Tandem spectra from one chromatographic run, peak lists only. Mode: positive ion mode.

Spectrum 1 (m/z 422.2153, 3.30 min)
**major** 377.278,422.212,223.141
**minor** 90.093,102.948,104.996,127.075,179.116,243.096,280.063,314.142,339.995,376.277,377.155,135.087,147.990,154.013,155.894,165.003,167.030,181.984,230.165

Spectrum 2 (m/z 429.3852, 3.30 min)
**major** 429.387,377.278,222.832,302.097,318.085,327.963,352.846,370.309,127.992,130.999,147.868,161.956,166.203,189.146,194.906,199.932,200.906,201.100,205.216,208.832,225.800,237.889

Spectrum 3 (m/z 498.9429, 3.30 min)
**major** 372.958,412.933,454.946,166.087,183.234,189.105,225.273,226.128,229.051,235.986,257.899,270.924,271.955,288.718,290.131,296.033,296.962,297.973,312.938,320.903,326.281,328.832

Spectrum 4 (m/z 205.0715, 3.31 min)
**major** 85.010,98.980,159.064,58.998,44.051,54.985,102.043,56.049,131.071,132.964
**minor** 42.035,46.068,72.924,74.003,74.933,81.052,86.991,102.974,106.005,116.024,132.045,133.085

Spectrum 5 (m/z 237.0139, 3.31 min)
**major** 125.074
**minor** 57.072,98.978,107.070,108.046,151.932,155.005,81.049,111.019,131.068,137.995,182.836,41.039,41.930,43.020,142.927,143.038,146.123,147.829,148.077,149.051,159.059

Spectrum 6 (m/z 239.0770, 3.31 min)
**major** 98.978
**minor** 112.924,54.984,80.949,125.074,152.918,156.969

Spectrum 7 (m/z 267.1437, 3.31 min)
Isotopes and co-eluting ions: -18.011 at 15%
**major** 120.083,137.064
**minor** 55.008,98.980,57.027,59.049,59.965,74.065,75.920,78.108,91.053,105.944,124.009,136.074,150.053,151.064,155.124,176.110,184.963,204.112,206.822,232.083

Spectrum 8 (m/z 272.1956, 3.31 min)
**major** 85.032,75.026
**minor** 111.084,123.058,60.081,81.076,83.080,93.046,97.106,98.976,112.933,120.080,129.092,136.064,140.052,154.918,168.016,178.990,194.001,213.122,250.719,267.194

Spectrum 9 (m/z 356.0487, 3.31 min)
**major** 256.975,98.978,287.916
**minor** 136.072,153.959,214.956,274.992,296.960,338.034,342.930,343.909,85.034,97.076,116.962,124.084,135.030,140.979,161.102,169.895,173.221,176.119,184.898

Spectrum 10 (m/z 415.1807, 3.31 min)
**major** 256.968,283.138
**minor** 122.075,265.117,185.135,274.990,98.975,119.085,144.046,167.097,176.843,214.964,215.965,313.943,325.063,333.140

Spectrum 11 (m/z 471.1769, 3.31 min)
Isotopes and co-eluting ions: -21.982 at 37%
**major** 471.170,72.880,96.045,256.981,344.861,348.905,349.225,453.376
**minor** 122.115,133.938,157.068,163.999,179.803,180.788,181.874,184.051,188.074,190.945,201.034,202.781,203.039,215.140

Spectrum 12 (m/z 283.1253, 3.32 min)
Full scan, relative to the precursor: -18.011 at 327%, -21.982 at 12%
**major** 136.065
**minor** 98.978,122.075,71.951,88.041,91.054,99.985,112.040,114.962,144.053,148.063,156.973,178.086,200.978,214.845,217.082,219.105,229.092,241.999,265.112,266.095

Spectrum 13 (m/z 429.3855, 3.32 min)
**major** 136.064,429.380,243.212,370.319,59.063,77.932,96.929,99.063,101.988,104.089,117.913,121.080,133.873,162.887,164.863,198.016,212.169,224.853,234.892,244.234,255.045,255.935

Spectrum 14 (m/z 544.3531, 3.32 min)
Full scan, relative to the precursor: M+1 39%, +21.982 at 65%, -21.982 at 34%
**major** 72.084,148.013,199.157,215.109,296.173,300.223,314.194,413.236,478.790,503.427,147.105,149.196,149.953,150.057,151.178,158.892,163.063,173.146,177.193,178.049,183.097,189.782

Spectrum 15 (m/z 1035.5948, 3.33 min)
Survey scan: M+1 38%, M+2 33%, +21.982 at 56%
**major** 854.502,337.011,370.406,565.723,756.920,783.464,950.692,961.464,975.359,1003.981,362.403,437.373,459.002,465.468,466.196,469.491,475.362,486.757,489.847,490.320,493.193,500.910

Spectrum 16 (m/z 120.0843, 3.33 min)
**major** 56.052,103.057,58.070,59.077,102.092,47.065,54.999,57.067,60.925,62.018,65.038,79.060,89.103,92.050,93.061,94.914,96.081,100.874,101.927,106.863,113.988,117.039

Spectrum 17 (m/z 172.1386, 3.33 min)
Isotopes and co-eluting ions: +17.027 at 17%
**major** 67.055,60.081,112.925,155.063,43.019,55.058,57.059,58.007,59.062,70.074,83.067,84.088,85.072,95.089,98.975,102.063,118.069,129.049,145.080,44.901,48.053,71.051

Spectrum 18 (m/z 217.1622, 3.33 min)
**major** 72.083,98.976,55.054
**minor** 74.933,45.034,76.931,83.051,155.079,156.930,69.070,71.055,82.030,93.023,101.068,111.053,118.091,137.064,157.131,200.063

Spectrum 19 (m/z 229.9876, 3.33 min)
**major** 157.084,46.066,72.087,82.002,83.051,112.010,116.937,131.076,145.079,155.890,173.068,184.081,186.106,70.971,74.930,75.953,77.040,79.061,131.927,140.038,142.038,142.927

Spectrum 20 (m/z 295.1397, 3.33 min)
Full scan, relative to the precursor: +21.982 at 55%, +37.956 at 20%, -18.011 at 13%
**major** 120.084,60.045,166.096
**minor** 102.059,125.073,98.979,103.057,107.054,130.055,131.060,132.056,136.062,144.089,149.027,150.034,204.106

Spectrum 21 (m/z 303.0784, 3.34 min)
**major** 86.096,120.084,176.933,243.002,62.981,98.980,157.041,165.092,193.027,196.064,212.917,202.937,203.078,204.964,206.264,209.854,212.124,214.925,215.961,216.929,217.932,218.133

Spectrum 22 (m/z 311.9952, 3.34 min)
**major** 120.084,152.010,102.059,149.026,166.094,98.979,114.949,124.008,161.086,189.105,203.984,235.964,252.152,195.071,195.173,196.816,198.971,199.132,201.177,204.940,206.165,206.907

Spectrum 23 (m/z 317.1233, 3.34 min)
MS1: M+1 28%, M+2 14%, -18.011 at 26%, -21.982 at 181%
**major** 256.975,98.975,190.918,147.087,119.092,170.042,214.960,234.920
**minor** 51.013,78.041,111.850,152.012,161.958,188.059,210.048,221.812,274.992,299.112,312.344,207.898,212.051,213.940

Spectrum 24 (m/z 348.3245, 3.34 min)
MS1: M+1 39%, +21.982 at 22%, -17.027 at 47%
**major** 98.996,285.093,312.304,43.036,83.089,113.075,118.940,147.081,214.967,256.234,270.866,321.120,338.773,207.089,209.025,210.931,212.776,214.794,215.105,215.907,221.935,233.987

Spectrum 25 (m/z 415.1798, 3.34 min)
**major** 256.979,122.078,283.136,286.043,65.944,415.178
**minor** 98.975,139.105,157.135,167.994,197.937,208.777,211.223,214.960,222.004,259.203,265.122,274.990,325.056,337.881,339.104,398.275

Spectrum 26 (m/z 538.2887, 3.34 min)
**major** 283.058,281.068,338.978,73.048,223.069,256.968,417.059,505.122,101.076,147.069,149.063,217.148,231.085,276.145,277.131,282.068,294.157,328.985,343.029,414.992,515.060
**minor** 191.824

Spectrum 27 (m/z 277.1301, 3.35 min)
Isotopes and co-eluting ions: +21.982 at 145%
**major** 98.978,157.047,76.043,140.020,149.033,185.040,194.906,256.979
**minor** 102.036,104.980,105.113,110.980,112.927,118.054,123.049,129.052,132.892,134.011,143.827,144.068,145.048,145.857

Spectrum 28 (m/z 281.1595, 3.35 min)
**major** 136.080,151.031,198.983,98.976,119.052,149.026,150.036
**minor** 91.054,180.971,156.971,194.934,204.088,46.065,72.086,109.076,121.066,152.925,154.944,236.947,248.995,263.201

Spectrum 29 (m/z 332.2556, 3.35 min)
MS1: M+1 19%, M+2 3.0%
**major** 85.030,332.258
**minor** 60.082,145.055,144.107,69.072

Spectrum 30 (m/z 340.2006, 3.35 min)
**major** 257.974,256.977,98.976,166.092,240.993
**minor** 99.981,85.032,120.087,106.073,136.062,149.027,198.961,214.969

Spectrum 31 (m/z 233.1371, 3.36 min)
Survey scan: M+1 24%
**major** 187.131,170.104,233.140
**minor** 98.976,160.117,85.077,56.968,96.069,103.057

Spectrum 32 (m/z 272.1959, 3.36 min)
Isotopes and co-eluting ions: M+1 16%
**major** 85.032
**minor** 83.085,75.030,60.084,213.120

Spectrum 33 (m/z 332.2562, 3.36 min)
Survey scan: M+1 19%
**major** 85.030,332.258
**minor** 60.083,145.053,153.133,135.123

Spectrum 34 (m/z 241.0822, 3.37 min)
**major** 98.978
**minor** 154.046

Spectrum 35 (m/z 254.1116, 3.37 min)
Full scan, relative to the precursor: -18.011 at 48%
**major** 120.083,98.978,154.046
**minor** 56.965,59.050,73.029,88.078,95.089,69.035,97.080,99.983,101.038,103.043,106.091,112.040,112.921,116.983,118.095,122.134,133.077,137.056,137.992

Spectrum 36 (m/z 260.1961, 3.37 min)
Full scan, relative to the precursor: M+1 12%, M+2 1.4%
**major** 85.032

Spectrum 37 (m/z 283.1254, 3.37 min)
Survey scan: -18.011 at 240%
**major** 85.032,136.067
**minor** 98.976,150.059,156.973,60.083,99.085,122.075,144.107,164.077

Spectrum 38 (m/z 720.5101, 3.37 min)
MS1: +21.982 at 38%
**major** 184.076,720.518,125.855,333.753,529.752
**minor** 133.038,136.082,137.895,149.120,150.057,156.953,174.153,181.927,185.220,215.189,215.986,361.702,369.244,378.403,382.969,386.122,388.201

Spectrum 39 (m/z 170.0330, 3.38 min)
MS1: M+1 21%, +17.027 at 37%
**major** 70.067,102.058,48.946,56.049,57.925,68.051,75.974,83.060,85.034,92.054,93.043,97.051,103.952,110.079,124.095,130.156,134.057,144.114,162.938,45.034,47.051,48.064

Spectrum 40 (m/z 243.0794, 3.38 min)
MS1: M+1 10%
**major** 156.043,98.978,119.078
**minor** 42.035,100.984,118.066,139.012,142.044,143.009,197.070,60.003,73.027,93.062,114.143,117.050,124.012,140.092,141.020,154.039,167.008,186.123,147.902

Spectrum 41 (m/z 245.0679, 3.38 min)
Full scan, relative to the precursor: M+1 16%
**major** 142.036,80.050
**minor** 114.039,102.974,99.028,102.011,108.049,156.043

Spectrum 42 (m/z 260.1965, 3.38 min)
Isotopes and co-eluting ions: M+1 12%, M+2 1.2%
**major** 85.030

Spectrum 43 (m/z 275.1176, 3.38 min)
**major** 85.030

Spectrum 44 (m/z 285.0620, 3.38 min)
**major** 89.066,59.060,93.079,98.979,100.064,102.940,123.092,127.135,136.070,137.926,146.064,150.052,156.897,158.969,161.976,175.028,197.043,199.969,202.057,214.930,222.122,240.247

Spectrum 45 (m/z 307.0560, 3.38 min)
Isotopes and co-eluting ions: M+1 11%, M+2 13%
**major** 175.009,225.019,85.083,104.128,110.066,141.859,145.028,167.890,174.018,181.003,187.006,217.971,221.195,243.026,253.157,262.192,280.228,288.885,201.179,204.870,207.984,208.119

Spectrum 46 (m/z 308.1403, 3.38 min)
**major** 46.066,101.066,142.038,47.956,54.001,63.971,124.934,169.992,226.028,301.777,194.881,196.802,199.080,199.914,200.029,200.883,203.134,204.852,206.151,206.981,207.159,208.032

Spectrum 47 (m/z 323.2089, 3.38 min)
**major** 240.995,98.978
**minor** 73.075,259.006,59.049,74.905,104.989,136.069,144.092,161.988,171.835,188.003,222.130,268.289,278.987,289.010,290.924,294.294,305.165,315.995,202.873,203.869

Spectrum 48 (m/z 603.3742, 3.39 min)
**major** 240.999,373.238,157.084,158.870,159.854,163.104,165.083,172.145,172.990,175.856,178.192,182.236,185.957,186.933,196.990,198.254,201.205,202.243,210.825,221.801,227.213,237.214

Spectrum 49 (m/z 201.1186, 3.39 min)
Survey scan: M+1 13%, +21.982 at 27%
**major** 99.980,98.979,83.000,97.081,128.967
**minor** 58.998,59.936,77.924,85.030,100.957,115.982,134.070,146.957,150.017,161.195,170.058,129.076,130.151,132.000,136.937,137.161,138.094

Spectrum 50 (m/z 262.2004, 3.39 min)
**major** 85.029,86.034,87.034
**minor** 60.085,61.084,80.048,100.085,134.105,142.039,144.102,145.116,146.106,152.041,170.033

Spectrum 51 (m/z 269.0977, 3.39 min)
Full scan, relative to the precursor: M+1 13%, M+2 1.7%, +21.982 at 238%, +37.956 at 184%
**major** 137.051

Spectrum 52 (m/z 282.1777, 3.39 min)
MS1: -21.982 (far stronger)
**major** 137.051,98.979,240.997
**minor** 136.066

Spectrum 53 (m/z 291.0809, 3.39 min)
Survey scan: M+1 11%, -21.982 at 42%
**major** 159.033

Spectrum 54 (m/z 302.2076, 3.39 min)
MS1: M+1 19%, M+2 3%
**major** 102.095,123.120
**minor** 159.033,81.072,98.978,102.968,62.063,84.082,95.093,128.105,258.245

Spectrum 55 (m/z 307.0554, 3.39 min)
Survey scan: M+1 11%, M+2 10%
**major** 225.019,175.013,98.976,102.092,123.122,243.032,307.056,46.946,59.052,127.954,141.183,173.111,181.026,190.164,288.955,289.301,295.342,302.202,305.126
**minor** 211.067,212.020,213.020

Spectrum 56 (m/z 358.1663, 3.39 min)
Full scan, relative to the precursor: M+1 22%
**major** 256.973,98.979
**minor** 183.004,137.046,274.987,72.081,89.111,214.969

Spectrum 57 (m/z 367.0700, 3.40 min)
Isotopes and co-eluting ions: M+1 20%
**major** 59.061,235.022,176.153,244.166,98.979,99.092,137.053,175.002,190.086,210.984,256.986,308.227,104.930,106.949,109.936,129.947,132.040,143.893,164.960,186.039,197.068,198.973

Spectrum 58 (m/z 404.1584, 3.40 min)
**major** 137.051,136.064
**minor** 171.141,184.083,277.969

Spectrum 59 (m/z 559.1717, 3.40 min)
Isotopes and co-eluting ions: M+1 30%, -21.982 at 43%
**major** 291.080,159.033
**minor** 137.049

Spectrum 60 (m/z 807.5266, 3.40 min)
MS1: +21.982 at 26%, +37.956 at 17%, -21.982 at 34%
**major** 291.075,159.029,91.901,207.109,225.754,341.833,355.430,408.683,428.781,444.891,482.040,488.213,507.452,516.145,542.013,558.988,559.390,588.954,662.856,672.643,719.828,729.535

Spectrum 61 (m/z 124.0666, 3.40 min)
**major** 80.051,78.037
**minor** 42.036,53.041,79.044

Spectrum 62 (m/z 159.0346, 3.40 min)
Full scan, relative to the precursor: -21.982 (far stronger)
**major** 98.976,54.986,71.952,76.926,94.044,95.060,137.051
**minor** 56.963,60.056,68.934,74.930,82.045,97.030,100.043,110.042,119.046,120.021,44.930,46.996,48.059,53.957,58.014

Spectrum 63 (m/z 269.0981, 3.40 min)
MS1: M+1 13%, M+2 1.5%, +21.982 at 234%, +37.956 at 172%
**major** 137.049

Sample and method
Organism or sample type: Homo sapiens
MS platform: ABI Sciex 6600 TripleTOF
Strain: MCF-7
Genotype: wild type
Material: breast cancer cells
Sample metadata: chromatography: Reversed phase; ACQUITY UPLC BEH Amide (100 x 2.1mm,1.7um)
Dataset: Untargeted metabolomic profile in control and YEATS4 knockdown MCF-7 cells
